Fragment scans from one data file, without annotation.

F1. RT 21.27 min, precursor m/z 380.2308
[m/z:380.231, h:100]

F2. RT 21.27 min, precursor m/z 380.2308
[m/z:160.077, h:100 / m/z:366.190, h:98 / m/z:118.062, h:87 / m/z:228.101, h:85 / m/z:260.096, h:84 / m/z:156.041, h:75 / m/z:250.152, h:75 / m/z:304.676, h:73 / m/z:344.970, h:71 / m/z:363.136, h:69]

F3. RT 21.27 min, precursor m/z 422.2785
[m/z:422.278, h:100]

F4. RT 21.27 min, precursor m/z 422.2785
[m/z:102.127, h:100 / m/z:106.065, h:8 / m/z:154.060, h:8 / m/z:393.169, h:7 / m/z:233.113, h:6 / m/z:232.104, h:6 / m/z:346.655, h:6 / m/z:260.099, h:6 / m/z:231.089, h:5 / m/z:264.099, h:5]

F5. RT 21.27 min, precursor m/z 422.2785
[m/z:102.127, h:100 / m/z:309.116, h:54 / m/z:234.096, h:46 / m/z:206.093, h:37 / m/z:124.112, h:35 / m/z:291.110, h:28 / m/z:232.075, h:22 / m/z:229.084, h:21 / m/z:322.151, h:20 / m/z:264.099, h:19]

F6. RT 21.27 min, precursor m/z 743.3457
[m/z:743.345, h:100]

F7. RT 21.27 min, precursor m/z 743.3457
[m/z:743.351, h:100 / m/z:506.726, h:33 / m/z:324.156, h:17 / m/z:152.138, h:16 / m/z:689.269, h:15 / m/z:161.056, h:15 / m/z:181.084, h:14 / m/z:277.173, h:14 / m/z:599.806, h:14 / m/z:158.095, h:13]

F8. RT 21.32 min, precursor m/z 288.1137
[m/z:288.113, h:100]

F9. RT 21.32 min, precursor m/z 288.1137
[m/z:288.112, h:100 / m/z:257.141, h:26 / m/z:273.090, h:15 / m/z:232.098, h:15 / m/z:223.081, h:12 / m/z:131.072, h:12 / m/z:266.137, h:11 / m/z:186.126, h:11 / m/z:205.077, h:10 / m/z:187.092, h:10]

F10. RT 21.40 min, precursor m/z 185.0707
[m/z:185.071, h:100]

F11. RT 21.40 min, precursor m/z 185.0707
[m/z:167.059, h:100 / m/z:185.071, h:64 / m/z:140.047, h:64 / m/z:106.065, h:47 / m/z:130.063, h:39 / m/z:132.080, h:27 / m/z:123.114, h:22 / m/z:157.076, h:22 / m/z:116.954, h:15 / m/z:144.938, h:13]

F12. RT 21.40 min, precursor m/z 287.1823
[m/z:287.183, h:100]

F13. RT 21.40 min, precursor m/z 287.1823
[m/z:287.179, h:100 / m/z:253.153, h:100 / m/z:208.098, h:92 / m/z:245.137, h:83 / m/z:172.113, h:82 / m/z:206.131, h:80 / m/z:174.106, h:73 / m/z:236.116, h:67 / m/z:272.157, h:59 / m/z:274.103, h:49]

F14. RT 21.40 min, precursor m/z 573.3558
[m/z:573.357, h:100]

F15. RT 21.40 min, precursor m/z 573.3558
[m/z:321.195, h:100 / m/z:307.176, h:30 / m/z:573.351, h:29 / m/z:322.198, h:25 / m/z:400.242, h:17 / m/z:294.174, h:16 / m/z:235.095, h:15 / m/z:308.187, h:14 / m/z:158.101, h:14 / m/z:362.220, h:13]

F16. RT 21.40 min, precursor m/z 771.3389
[m/z:771.338, h:100]

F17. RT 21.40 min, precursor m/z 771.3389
[m/z:771.339, h:100 / m/z:205.117, h:10 / m/z:124.108, h:7 / m/z:202.084, h:5 / m/z:109.066, h:5 / m/z:588.285, h:4 / m/z:330.111, h:4 / m/z:206.083, h:4 / m/z:727.350, h:4 / m/z:196.099, h:4]

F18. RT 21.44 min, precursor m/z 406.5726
[m/z:406.573, h:100]

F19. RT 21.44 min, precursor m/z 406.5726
[m/z:225.099, h:100 / m/z:159.103, h:81 / m/z:133.061, h:76 / m/z:122.098, h:69 / m/z:373.201, h:65 / m/z:245.137, h:63 / m/z:155.027, h:63 / m/z:298.133, h:58 / m/z:304.131, h:58 / m/z:352.196, h:54]

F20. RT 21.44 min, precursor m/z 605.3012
[m/z:605.301, h:100]

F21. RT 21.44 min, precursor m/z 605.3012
[m/z:137.060, h:100 / m/z:122.097, h:93 / m/z:108.080, h:58 / m/z:222.129, h:34 / m/z:133.064, h:32 / m/z:124.115, h:30 / m/z:158.096, h:29 / m/z:351.139, h:28 / m/z:280.118, h:28 / m/z:193.083, h:26]

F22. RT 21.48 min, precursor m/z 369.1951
[m/z:369.195, h:100 / m/z:365.187, h:3 / m/z:367.196, h:2 / m/z:366.194, h:1]

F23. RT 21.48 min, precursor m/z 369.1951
[m/z:339.148, h:100 / m/z:369.195, h:68 / m/z:340.155, h:29 / m/z:269.107, h:20 / m/z:311.110, h:17 / m/z:341.165, h:14 / m/z:270.106, h:11 / m/z:156.081, h:11 / m/z:107.081, h:9 / m/z:283.121, h:8]

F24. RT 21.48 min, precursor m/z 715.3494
[m/z:715.348, h:100 / m/z:709.356, h:22 / m/z:710.364, h:15 / m/z:711.355, h:14 / m/z:708.353, h:13 / m/z:712.361, h:9]

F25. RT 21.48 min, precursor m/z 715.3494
[m/z:715.339, h:100 / m/z:697.338, h:92 / m/z:698.339, h:63 / m/z:623.344, h:28 / m/z:323.154, h:23 / m/z:699.322, h:23 / m/z:642.826, h:22 / m/z:594.284, h:21 / m/z:350.163, h:20 / m/z:164.071, h:19]

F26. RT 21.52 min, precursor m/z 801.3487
[m/z:801.348, h:100]

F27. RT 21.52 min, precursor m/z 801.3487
[m/z:801.340, h:100 / m/z:264.094, h:18 / m/z:215.090, h:16 / m/z:385.175, h:13 / m/z:352.204, h:13 / m/z:202.086, h:12 / m/z:312.150, h:10 / m/z:268.112, h:9 / m/z:143.045, h:8 / m/z:182.095, h:8]

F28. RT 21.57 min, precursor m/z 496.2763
[m/z:496.277, h:100]

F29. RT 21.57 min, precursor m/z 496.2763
[m/z:102.129, h:100 / m/z:215.121, h:22 / m/z:439.691, h:12 / m/z:124.113, h:11 / m/z:206.089, h:10 / m/z:159.101, h:9 / m/z:253.157, h:7 / m/z:321.134, h:7 / m/z:256.116, h:6 / m/z:158.093, h:5]

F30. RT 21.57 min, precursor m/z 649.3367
[m/z:649.336, h:100 / m/z:641.352, h:21 / m/z:643.351, h:17 / m/z:647.339, h:15 / m/z:642.350, h:14 / m/z:645.340, h:13 / m/z:644.344, h:9 / m/z:646.344, h:7]
